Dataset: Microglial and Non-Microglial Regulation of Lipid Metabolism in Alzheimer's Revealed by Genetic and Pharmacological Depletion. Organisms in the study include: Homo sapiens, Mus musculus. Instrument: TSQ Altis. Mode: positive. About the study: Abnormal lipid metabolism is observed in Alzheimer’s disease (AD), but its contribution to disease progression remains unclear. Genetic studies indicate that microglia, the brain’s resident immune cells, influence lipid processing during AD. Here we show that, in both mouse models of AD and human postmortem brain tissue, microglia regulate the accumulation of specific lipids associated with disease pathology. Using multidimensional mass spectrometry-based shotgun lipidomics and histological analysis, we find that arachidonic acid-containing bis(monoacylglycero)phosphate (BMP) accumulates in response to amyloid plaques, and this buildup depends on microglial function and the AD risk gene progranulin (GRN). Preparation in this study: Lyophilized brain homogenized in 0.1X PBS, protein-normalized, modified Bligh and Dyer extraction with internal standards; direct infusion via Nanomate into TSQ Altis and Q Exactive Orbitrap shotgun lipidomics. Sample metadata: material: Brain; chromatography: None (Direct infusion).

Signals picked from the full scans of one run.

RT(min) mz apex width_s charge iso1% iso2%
6.39 833.5 5.4e5 38 - - -
6.39 615.2 5.3e5 19 - - -
6.41 727.8 7.0e5 8 - - -
6.41 919.1 4.7e5 21 1 65 -
6.41 727.0 4.6e5 10 - - -
6.42 631.2 9.8e5 26 - - -
6.42 929.3 6.3e5 5 - - -
6.42 881.4 5.1e5 18 - - -
6.42 625.5 4.9e5 20 - - -
6.43 705.7 8.1e5 18 - - -
6.43 704.4 7.8e5 14 - - -
6.43 820.8 5.4e5 15 - - -
6.43 703.7 5.2e5 6 - - -
6.45 724.0 6.0e5 8 - - -
6.47 661.0 5.2e5 9 - - -
6.47 864.4 4.7e5 22 - - -
6.49 627.3 6.6e5 16 - - -
6.50 613.4 5.8e5 17 - - -
6.50 811.1 4.8e5 6 - - -
6.50 830.9 4.6e5 7 - - -
6.51 757.5 6.6e5 16 - - -
6.51 841.7 5.9e5 4 - - -
6.51 921.4 5.9e5 6 - - -
6.51 759.4 5.3e5 25 - - -
6.51 623.6 4.7e5 11 - - -
6.53 719.5 7.1e5 24 - - -
6.53 640.4 6.0e5 12 - - -
6.53 940.3 5.8e5 6 - - -
6.55 697.5 1.2e6 3 - - -
6.55 602.6 5.9e5 24 - - -
6.55 964.1 5.5e5 17 - - -
6.59 857.5 8.3e5 5 - - -
6.59 720.5 5.5e5 20 - - -
6.59 688.2 4.7e5 12 - - -
6.61 610.2 6.6e5 5 - - -
6.61 641.1 5.6e5 23 - - -
6.61 711.9 5.2e5 5 - - -
6.62 856.7 6.5e5 18 - - -
6.62 601.4 5.4e5 20 - - -
6.62 615.5 5.3e5 14 - - -
